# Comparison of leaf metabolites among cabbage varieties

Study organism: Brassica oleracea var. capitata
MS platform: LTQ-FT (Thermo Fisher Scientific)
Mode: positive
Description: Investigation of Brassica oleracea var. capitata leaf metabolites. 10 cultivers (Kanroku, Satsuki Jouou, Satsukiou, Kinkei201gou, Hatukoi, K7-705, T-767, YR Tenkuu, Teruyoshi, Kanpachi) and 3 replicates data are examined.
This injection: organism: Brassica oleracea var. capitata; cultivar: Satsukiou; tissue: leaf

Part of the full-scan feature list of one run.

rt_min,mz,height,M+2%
12.68,206.102,1.9e4,-
12.68,755.063,8.5e3,-
12.71,266.232,3.1e4,-
12.74,382.029,1.2e4,-
12.74,188.020,1.0e4,-
12.79,324.207,9.3e3,-
12.79,308.000,8.6e3,-
12.82,645.131,4.3e4,-
12.82,323.067,1.1e4,-
12.82,308.269,8.8e3,-
12.82,309.997,8.6e3,-
12.85,381.035,1.7e4,-
12.85,249.206,1.6e4,-
12.85,224.185,1.4e4,-
12.88,469.353,5.6e4,-
12.91,206.099,1.0e4,-
12.94,342.133,1.1e4,-
12.94,796.271,1.0e4,-
13.02,781.261,3.1e4,-
13.02,798.287,3.1e4,-
13.02,249.206,1.5e4,-
13.05,381.035,1.5e4,-
13.05,224.185,1.5e4,-
13.08,382.029,1.5e4,-
13.08,391.284,1.1e4,-
13.11,274.006,9.7e3,-
13.11,811.903,9.7e3,-
13.11,308.000,9.2e3,-
13.11,198.185,9.0e3,-
13.15,268.061,1.1e4,-
13.32,540.946,4.2e4,-
13.36,198.185,9.9e3,-
13.39,249.206,1.4e4,-
13.47,541.281,1.5e4,-
13.50,326.142,1.5e4,-
13.50,268.061,9.3e3,-
13.53,274.006,1.0e4,-
13.56,508.148,1.1e4,-
13.56,308.000,9.2e3,-
13.63,294.263,1.1e4,-
13.66,268.061,1.1e4,-
13.71,360.132,3.0e4,-
13.71,320.133,1.2e4,-
13.74,328.159,1.8e4,-
13.74,162.568,1.4e4,-
13.74,198.185,1.3e4,-
13.76,644.265,2.4e4,-
13.76,162.570,1.4e4,-
13.76,1139.651,1.4e4,-
13.76,1495.744,1.2e4,-
13.76,337.160,9.1e3,-
13.79,162.569,1.1e4,-
13.82,469.353,5.1e4,-
13.82,320.134,1.5e4,-
13.85,328.160,4.7e4,-
13.85,810.436,1.4e4,-
13.85,247.128,1.2e4,-
13.89,324.207,9.4e3,-
13.93,308.000,1.1e4,-
13.97,470.356,2.6e4,-
13.97,188.019,1.3e4,-
14.00,551.852,1.7e4,-
14.03,1146.752,2.8e4,-
14.03,224.185,1.5e4,-
14.03,226.070,1.2e4,-
14.09,551.351,2.1e4,-
14.13,266.232,4.0e4,-
14.13,226.071,2.0e4,-
14.13,539.618,1.2e4,-
14.13,294.263,9.4e3,-
14.17,267.097,2.7e4,-
14.17,328.088,2.6e4,-
14.17,391.284,1.3e4,-
14.21,320.133,2.0e4,-
14.21,337.159,1.4e4,-
14.21,189.017,1.1e4,-
14.21,269.814,9.1e3,-
14.24,365.191,1.6e4,-
14.24,188.016,1.3e4,-
14.30,320.134,2.8e4,-
14.37,365.192,1.9e4,-
14.37,385.105,1.9e4,-
14.37,249.206,1.8e4,-
14.41,337.160,4.4e4,-
14.41,381.035,2.1e4,-
14.41,198.185,1.4e4,-
14.41,405.196,9.3e3,-
14.45,610.274,1.7e4,-
14.48,382.029,1.7e4,-
14.54,465.063,1.4e4,-
14.54,551.853,1.2e4,-
14.57,385.096,1.0e4,-
14.65,208.116,5.1e4,-
14.65,294.264,1.1e4,-
14.68,609.269,5.5e4,-
14.68,1266.772,3.4e4,-
14.68,471.102,2.6e4,-
14.68,1495.738,2.0e4,-
14.68,223.524,2.0e4,-
14.68,1139.653,1.6e4,-
14.68,810.937,1.1e4,-
14.70,795.220,3.5e4,-
14.70,811.376,1.8e4,-
14.70,189.018,8.7e3,-
14.73,414.284,1.6e4,-
14.73,1102.620,1.0e4,-
14.73,630.116,9.6e3,-
14.76,647.168,2.0e4,-
14.81,382.029,1.5e4,-
14.81,224.185,1.3e4,-
14.83,499.116,4.0e4,-
14.83,465.063,3.6e4,-
14.83,429.132,2.8e4,-
14.83,560.009,1.2e4,-
14.86,551.351,2.2e4,-
14.86,188.016,1.6e4,-
14.89,188.019,1.3e4,-
14.95,381.035,2.4e4,-
14.95,818.412,2.2e4,-
14.98,236.184,4.7e4,-
14.98,198.185,1.0e4,-
15.03,426.099,1.7e4,-
15.07,224.185,1.4e4,-
15.07,380.039,1.1e4,-
15.09,304.634,1.3e4,-
15.12,220.117,1.5e4,-
15.12,220.114,1.3e4,-
15.15,405.196,1.0e4,-
15.18,354.070,2.4e4,-
15.18,308.000,1.1e4,-
15.21,746.235,1.6e4,-
15.21,495.114,9.2e3,-
15.25,354.075,4.5e4,-
15.25,318.154,2.6e4,-
15.25,354.083,2.2e4,-
15.34,541.280,1.5e4,-
15.34,380.038,1.1e4,-
15.37,1120.727,3.3e4,-
15.37,381.035,2.5e4,-
15.37,607.264,1.8e4,-
15.41,469.353,5.1e4,-
15.41,503.186,4.2e4,-
15.41,382.029,1.5e4,-
15.41,198.185,1.1e4,-
15.41,189.015,1.0e4,-
15.41,1148.758,9.8e3,-
15.41,834.908,9.4e3,-
15.44,249.206,1.5e4,-
15.44,324.207,9.9e3,-
15.49,224.185,1.4e4,-
15.49,641.270,1.1e4,-
15.52,308.000,1.2e4,-
15.52,158.081,1.2e4,-
15.52,274.006,9.9e3,-
15.55,810.874,3.4e4,-
15.58,541.281,1.4e4,-
15.58,199.108,1.2e4,-
15.58,189.018,8.6e3,-
15.65,1104.705,9.1e3,-
15.68,426.099,3.5e4,-
15.68,198.185,1.3e4,-
15.73,625.275,2.0e4,-
15.73,610.273,1.9e4,-
15.73,1139.650,1.3e4,-
15.73,405.447,8.5e3,-
15.76,609.302,1.9e4,-
15.79,376.042,3.4e4,-
15.79,551.351,2.7e4,-
15.79,392.147,2.0e4,-
15.79,309.997,1.0e4,-
15.79,1121.730,9.8e3,-
15.82,470.356,2.3e4,-
15.82,382.029,1.7e4,-
15.82,308.000,9.7e3,-
15.85,611.287,3.5e4,-
15.85,1146.752,3.0e4,-
15.85,188.016,1.4e4,-
15.89,324.206,9.8e3,-
15.92,256.175,2.2e4,-
16.03,198.185,9.2e3,-
16.06,502.148,1.0e4,-
16.12,378.039,3.4e4,-
16.12,392.144,2.6e4,-
16.12,818.914,2.2e4,-
16.12,392.138,2.1e4,-
16.12,249.206,1.6e4,-
16.15,224.185,1.7e4,-
16.15,392.154,1.0e4,-
16.19,532.159,2.0e4,-
16.19,1118.645,1.6e4,-
16.19,188.019,1.6e4,-
16.22,342.175,3.2e4,-
16.25,1123.677,3.6e4,-
16.25,249.206,1.7e4,-
16.25,199.029,9.0e3,-
16.29,342.176,4.0e4,-
16.35,294.264,1.3e4,-
16.38,540.604,9.3e3,-
16.43,189.018,8.4e3,-
16.46,1124.680,2.7e4,-
16.46,198.185,1.2e4,-
16.46,495.114,1.2e4,-
16.48,493.116,9.0e3,-
16.51,448.181,3.1e4,-
16.51,448.188,2.7e4,-
16.51,224.185,1.9e4,-
16.54,177.551,1.5e4,-
16.54,382.029,1.5e4,-
16.54,177.548,1.4e4,-
16.56,177.552,2.0e4,-
16.56,372.125,1.3e4,-
16.59,709.197,2.5e4,-
16.59,177.549,2.5e4,-
16.59,308.000,1.5e4,-
16.59,733.155,1.4e4,-
16.59,198.185,1.1e4,-
16.59,177.553,1.1e4,-
16.62,963.376,4.1e4,-
16.62,987.462,2.7e4,-
16.62,177.551,2.4e4,-
16.62,294.264,1.2e4,-
16.62,372.120,1.2e4,-
16.62,726.209,8.9e3,-
16.69,607.264,9.0e3,-
16.72,249.206,1.6e4,-
16.72,224.185,1.4e4,-
16.75,469.353,4.8e4,-
16.75,266.232,4.7e4,-
16.75,378.039,3.8e4,-
16.75,117.589,8.5e3,-
16.78,609.291,3.5e4,-
16.81,810.398,4.5e4,-
16.81,304.634,1.3e4,-
16.81,1139.651,1.3e4,-
16.85,810.373,3.9e4,-
16.85,1146.753,2.6e4,-
16.85,818.913,1.5e4,-
16.85,189.015,1.1e4,-
16.89,381.035,2.2e4,-
16.89,1119.649,1.0e4,-
16.93,308.000,1.3e4,-
16.96,224.185,1.4e4,-
16.99,379.029,9.2e3,-
17.02,249.206,1.7e4,-
17.05,381.035,1.9e4,-
17.05,466.069,1.2e4,-
17.08,233.048,2.1e4,-
17.08,233.045,1.4e4,-
17.08,931.160,1.2e4,-
17.13,184.553,3.6e4,-
17.13,834.181,2.5e4,-
17.13,653.183,2.4e4,-
17.13,184.555,2.0e4,-
17.13,1495.753,1.8e4,-
17.13,246.122,1.8e4,-
17.13,233.043,1.4e4,-
17.13,198.186,1.3e4,-
17.13,391.284,1.2e4,-
17.16,1185.277,4.5e4,-
17.16,205.095,2.8e4,-
17.16,1282.260,2.8e4,-
17.16,914.103,2.6e4,-
17.16,1101.618,2.4e4,32
17.16,207.159,1.5e4,-
17.16,689.966,1.5e4,-
17.16,931.128,1.5e4,-
17.16,326.574,1.2e4,-
17.16,184.557,1.1e4,-
17.16,670.199,1.1e4,-
17.16,1101.767,9.5e3,-
17.16,249.201,8.9e3,-
17.19,498.169,4.1e4,-
17.19,466.107,3.8e4,-
17.19,249.206,3.8e4,-
17.19,184.556,2.8e4,-
17.19,449.055,2.5e4,-
17.19,233.048,2.4e4,-
17.19,834.155,1.9e4,-
17.19,914.134,1.8e4,-
17.19,198.185,1.6e4,-
17.19,1379.241,1.6e4,-
17.19,449.076,1.6e4,-
17.19,467.105,1.4e4,-
17.19,487.024,1.4e4,-
17.19,408.579,1.1e4,-
17.19,897.080,1.1e4,-
17.19,184.558,9.8e3,-
17.22,1057.342,5.3e4,-
17.22,184.553,3.3e4,-
17.22,555.053,2.9e4,-
17.22,512.064,1.1e4,-
17.22,239.212,1.1e4,-
17.25,544.014,3.5e4,-
17.25,189.018,8.9e3,-
17.28,484.124,3.6e4,-
17.28,1034.446,3.5e4,-
17.28,485.117,2.1e4,-
17.28,1074.368,1.6e4,-
17.28,224.185,1.5e4,-
17.36,610.273,1.4e4,-
17.36,380.038,1.2e4,-
17.48,188.016,1.6e4,-
17.48,224.185,1.3e4,-
17.51,236.184,5.6e4,-
17.51,470.357,2.0e4,-
17.51,549.181,1.4e4,-
17.55,536.197,2.3e4,-
17.55,382.029,2.0e4,-
17.55,249.206,1.7e4,-
17.63,1123.677,4.8e4,-
17.63,685.269,4.4e4,-
17.63,224.185,1.1e4,-
17.66,551.853,1.8e4,-
17.69,378.039,3.8e4,-
17.69,391.284,1.1e4,-
17.72,399.165,5.5e4,-
17.72,434.201,5.2e4,-
17.72,266.232,4.0e4,-
17.72,319.151,3.5e4,-
17.72,876.259,2.3e4,-
17.72,249.206,1.8e4,-
17.72,198.185,1.3e4,-
17.75,469.353,4.5e4,-
17.75,304.634,1.6e4,-
17.75,294.264,1.1e4,-
17.75,308.000,9.9e3,-
17.75,612.288,9.7e3,-
17.79,381.035,2.7e4,-
17.79,1139.650,1.3e4,-
17.79,1119.654,1.0e4,-
17.84,818.412,2.2e4,-
17.84,1147.756,1.8e4,-
17.84,309.997,1.0e4,-
17.87,324.207,1.2e4,-
17.90,531.170,2.7e4,-
17.90,810.938,1.1e4,-
17.93,266.232,4.9e4,-
17.93,224.185,1.5e4,-
17.93,501.160,9.6e3,-
17.97,610.273,1.7e4,-
18.00,470.356,1.9e4,-
18.00,249.206,1.5e4,-
18.00,195.087,8.8e3,-
18.05,1146.752,3.3e4,-
18.05,469.347,8.7e3,-
18.05,819.415,8.4e3,-
18.08,607.264,1.1e4,-
18.08,199.029,9.7e3,-
18.11,406.162,1.8e4,-
18.11,198.185,1.3e4,-
18.11,142.097,8.8e3,-
18.11,1119.655,8.7e3,-
18.15,376.042,3.6e4,-
18.15,810.874,3.5e4,-
18.15,224.185,1.5e4,-
18.15,308.000,1.2e4,-
18.15,117.590,8.6e3,-
18.18,188.019,1.7e4,-
18.18,189.018,1.1e4,-
18.18,405.196,1.0e4,-
18.21,386.047,3.6e4,-
18.21,386.041,2.4e4,-
18.21,388.046,2.3e4,-
18.21,188.017,1.7e4,-
18.21,641.270,1.3e4,-
18.21,1140.655,1.1e4,-
18.28,355.100,5.2e4,-
18.28,294.264,1.1e4,-
18.31,266.232,3.8e4,-
18.31,339.111,3.5e4,-
18.31,947.381,2.0e4,-
18.31,339.114,1.2e4,-
18.31,142.097,8.7e3,-
18.33,339.100,5.8e4,-
18.33,356.134,3.9e4,-
18.33,188.019,1.4e4,-
18.33,169.553,8.9e3,-
18.33,356.130,8.4e3,-
18.36,380.037,1.3e4,-
18.36,169.551,8.6e3,-
18.39,344.116,5.4e4,-
18.39,294.264,1.3e4,-
18.42,458.126,3.0e4,-
18.42,391.284,9.3e3,-
18.42,223.516,9.0e3,-
18.44,308.000,1.5e4,-
18.44,309.997,1.3e4,-
18.44,198.185,1.3e4,-
18.44,441.086,9.2e3,-
18.47,406.164,5.9e4,-
18.47,235.183,4.2e4,-
18.47,378.039,4.0e4,-
18.47,1124.680,3.3e4,-
18.47,373.111,2.8e4,-
18.47,876.259,2.3e4,-
18.47,199.029,1.1e4,-
18.51,812.418,1.3e4,-
18.51,372.128,1.1e4,-
18.51,189.018,9.1e3,-
18.54,249.206,2.0e4,-
